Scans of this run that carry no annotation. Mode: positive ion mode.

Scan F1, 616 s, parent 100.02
strong (>30%): 55.0558 56.9664 83.0873 93.0591
medium (5-30%): 59.0506 59.0619 71.0508 79.0559 80.0512 81.0590 81.0716 83.0507
weak (<5%): 58.0303 58.0666 69.0353

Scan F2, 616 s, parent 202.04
strong (>30%): 108.0462
medium (5-30%): 72.9387 80.0510 84.9616 89.9764 93.0587 96.9396 101.9518 109.0492 114.9502 114.9586 116.9655 121.8827 137.9664 145.8439 148.8376 157.0520 175.0343

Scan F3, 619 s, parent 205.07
strong (>30%): 57.0713 149.0252
medium (5-30%): 54.9667 72.8796 89.9746 113.8739 121.0305

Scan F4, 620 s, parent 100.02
strong (>30%): 55.0558 56.9664 83.0872 93.0590
medium (5-30%): 58.0302 58.0665 59.0509 59.0619 69.0350 71.0508 81.0589 81.0716 83.0506
weak (<5%): 53.0400

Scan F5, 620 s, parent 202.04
strong (>30%): 108.0462
medium (5-30%): 80.0511 84.9613 101.9517 109.0496 133.0520 175.0346 184.0776
weak (<5%): 56.9663 67.0557 72.9386 115.0408 116.9651 129.0203

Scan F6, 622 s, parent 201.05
strong (>30%): 108.0462
medium (5-30%): 80.0512 88.0774 93.0593 101.9516 102.0933 113.9655 137.9660 175.0349
weak (<5%): 57.0714 67.0558 72.9385 74.0619

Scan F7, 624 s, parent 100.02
strong (>30%): 55.0558 56.9664 83.0873 93.0590
medium (5-30%): 58.0303 58.0667 59.0507 59.0620 69.0351 71.0508 80.0512 81.0589 81.0715 83.0508

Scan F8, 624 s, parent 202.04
strong (>30%): 80.0512 108.0464
medium (5-30%): 53.0466 56.9665 75.9897 84.9615 89.9750 101.9515 109.0489 172.1086 192.8513

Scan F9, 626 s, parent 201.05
strong (>30%): 80.0511 108.0462
medium (5-30%): 57.0714 88.0775 89.9747 102.0932 113.8757 113.9658 137.9672 175.0346
weak (<5%): 72.8786 113.0191 166.9076

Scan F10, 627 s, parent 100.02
strong (>30%): 55.0556 56.9663 83.0871
medium (5-30%): 59.0507 59.0619 83.0510 93.0591

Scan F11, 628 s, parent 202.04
strong (>30%): 108.0462
medium (5-30%): 80.0511 84.9616 101.9518 109.0498 115.0408 133.0516 160.9914 175.0347
weak (<5%): 93.0593 156.0831 157.0511

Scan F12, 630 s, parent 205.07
strong (>30%): 149.0252
medium (5-30%): 57.0714 71.1035 81.0451 109.9176 113.8777 122.0896 160.8751

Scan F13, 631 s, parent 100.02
strong (>30%): 55.0558 56.9664 83.0873 93.0590
medium (5-30%): 58.0303 58.0666 59.0505 59.0620 69.0350 71.0508 79.0556 80.0510 81.0589 81.0714 83.0507

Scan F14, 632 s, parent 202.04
strong (>30%): 108.0461
medium (5-30%): 72.8823 80.9829 84.9614 89.9757 93.0587 96.9389 101.9518 109.0494 112.9596 113.8785 115.0409 175.0343

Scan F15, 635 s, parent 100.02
strong (>30%): 55.0559 56.9662 83.0872
medium (5-30%): 59.0177 59.0617 72.8816 80.8820 89.9795 93.0591

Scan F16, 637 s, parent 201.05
strong (>30%): 108.0463
medium (5-30%): 57.0712 80.0512 81.0714 88.0775 102.0931 114.9499 137.9659 175.0345
weak (<5%): 55.0556 67.0557 69.0714 113.9653 184.0788

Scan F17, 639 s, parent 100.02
strong (>30%): 55.0558 56.9664 83.0874 93.0591
medium (5-30%): 59.0507 59.0619 71.0508 81.0715 83.0507

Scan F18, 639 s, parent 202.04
strong (>30%): 108.0462
medium (5-30%): 80.0513 89.9763 113.8790 157.0525

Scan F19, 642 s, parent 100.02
strong (>30%): 55.0558 56.9662 83.0872
medium (5-30%): 59.0506 59.0619 71.0504 81.0588 81.0716 83.0507 93.0591
weak (<5%): 53.0400

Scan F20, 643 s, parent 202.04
strong (>30%): 80.0512 108.0461 175.0341
medium (5-30%): 68.9987 81.0715 83.0511 84.9615 93.0592 95.0874 101.9515 109.0493 113.8770 115.0409 116.9653 131.0621 133.0517 137.9656 157.0519 184.0782
weak (<5%): 89.9759 148.8340

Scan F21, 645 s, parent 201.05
strong (>30%): 108.0462
medium (5-30%): 57.0714 67.0558 69.0714 72.8801 80.0509 88.0772 93.0590 96.9394 109.0497 114.9498 175.0350

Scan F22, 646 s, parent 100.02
strong (>30%): 55.0559 56.9663 83.0873
medium (5-30%): 59.0507 59.0619 69.0350 72.0614 81.0713 89.9746 93.0589

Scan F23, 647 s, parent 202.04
strong (>30%): 108.0460
medium (5-30%): 54.0570 64.9527 72.8821 80.0455 80.0511 81.0104 89.9792 96.9394 113.9649 115.0415 116.9655 157.0517 165.0723 175.0347

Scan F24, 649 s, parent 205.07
strong (>30%): 149.0251
medium (5-30%): 57.0714 121.0303
weak (<5%): 65.0399 197.2168

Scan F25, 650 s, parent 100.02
strong (>30%): 55.0559 56.9664 83.0872 93.0592
medium (5-30%): 53.0400 58.0301 58.0666 59.0506 59.0618 69.0350 71.0508 81.0590 81.0717 83.0509 89.9758 95.9875
weak (<5%): 73.8836 79.0557

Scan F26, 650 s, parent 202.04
strong (>30%): 108.0462
medium (5-30%): 67.0559 68.9987 80.0512 81.0714 95.0872 111.0451 115.0409 116.9649 129.0199 133.0516 157.0516 175.0349

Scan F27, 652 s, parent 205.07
strong (>30%): 149.0254
medium (5-30%): 57.0714 72.8795 121.0306 187.0782 199.8746
weak (<5%): 79.8963 87.0461 89.9757 113.8773

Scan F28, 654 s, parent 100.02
strong (>30%): 55.0558 56.9663 59.0619 83.0873
medium (5-30%): 58.0301 81.0585 89.9777 93.0591

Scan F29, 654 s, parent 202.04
strong (>30%): 108.0462 175.0348
medium (5-30%): 55.0557 67.0558 68.9988 69.0716 72.9387 79.0560 80.0511 81.0715 84.9614 93.0716 95.0873 105.0717 109.0495 114.9503 115.0409 116.9651 129.0202 133.0515 157.0511 159.9485
weak (<5%): 72.8835 96.9394 97.0671 101.9517 107.0872 111.0095 111.0453 137.9659

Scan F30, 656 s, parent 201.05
strong (>30%): 57.0714 88.0775 108.0463
medium (5-30%): 55.0558 67.0559 69.0714 72.8795 74.0617 74.0982 80.0511 81.0717 83.0874 84.9615 89.9747 93.0594 95.0873 102.0933 137.9660 175.0351

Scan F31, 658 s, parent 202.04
strong (>30%): 108.0462 175.0342
medium (5-30%): 55.0558 57.0715 67.0557 68.9986 69.0714 80.0512 81.0716 84.9611 91.0561 93.0584 95.0875 97.1027 105.0198 109.0495 113.8728 115.0406 116.9648 121.1033 133.0516 157.0518 184.0778
weak (<5%): 56.9663 75.8829 96.9394 107.0874 119.0873 125.0985 131.0628 139.1139 193.1060

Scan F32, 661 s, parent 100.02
strong (>30%): 55.0560 56.9663 59.0619 81.0716 83.0873
medium (5-30%): 58.0666 59.0508 65.0905 72.8792 83.0509 89.9744 93.0589

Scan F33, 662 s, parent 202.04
strong (>30%): 108.0463 157.0519 175.0344
medium (5-30%): 68.9987 69.0715 75.0276 79.0558 80.0512 81.0716 87.0095 88.0772 93.0715 95.0873 96.9393 105.0714 109.0495 113.8747 114.9500 115.0409 116.9651 129.0201 133.0512 139.1135 167.1097
weak (<5%): 81.9974 109.1026 121.1031 156.0831

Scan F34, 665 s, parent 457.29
strong (>30%): 139.0407
medium (5-30%): 55.0557 67.0558 81.0714 85.0297 89.9772 91.0560 95.0873 109.1030 119.0873 121.1032 138.0566 147.1187 226.2150 259.2455 298.0382 394.0036

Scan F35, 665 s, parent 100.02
strong (>30%): 55.0559 59.0506 59.0619 83.0873
medium (5-30%): 53.0401 56.9663 58.0303 58.0667 69.0352 73.0668 81.0596 81.0714 83.0508
weak (<5%): 62.0114 76.0258 93.0590

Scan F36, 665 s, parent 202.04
strong (>30%): 108.0461
medium (5-30%): 59.9695 72.8793 80.0509 89.9758 97.9107 105.0719 115.0409 116.9648 129.0204 129.8638 133.0516 175.0346 200.0166

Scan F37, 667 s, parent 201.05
strong (>30%): 88.0774 108.0463
medium (5-30%): 57.0714 74.0616 80.0511 81.0715 83.9328 84.0671 85.0665 95.0872 102.0930 104.0328 109.1026 113.8761 175.0356

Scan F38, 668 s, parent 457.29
strong (>30%): 139.0407
medium (5-30%): 69.0713 81.0716 82.0750 83.0870 91.0561 93.0715 95.0511 95.0871 107.0873 109.1030 119.0876 120.9679 121.1034 135.1186 138.0567 145.1027 259.2451 337.2735 348.2995

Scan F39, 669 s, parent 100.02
strong (>30%): 55.0558 59.0619 83.0873
medium (5-30%): 53.0627 58.0668 59.0506 69.0351 72.8792 81.0717 83.0507

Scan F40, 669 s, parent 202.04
strong (>30%): 108.0462 133.0518 175.0349
medium (5-30%): 55.0556 67.0556 68.9988 80.0512 80.9007 95.0872 107.0875 113.8728 115.0407 123.1187 129.0204 145.1031 157.0519 159.9484 166.8771 173.1333 180.0627

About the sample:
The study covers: Bacteria, Fungi
MS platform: Q Exactive Plus
Setting: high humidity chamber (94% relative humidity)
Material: building material coupon swab
Title: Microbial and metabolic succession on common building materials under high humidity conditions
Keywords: metabolomics, built environment
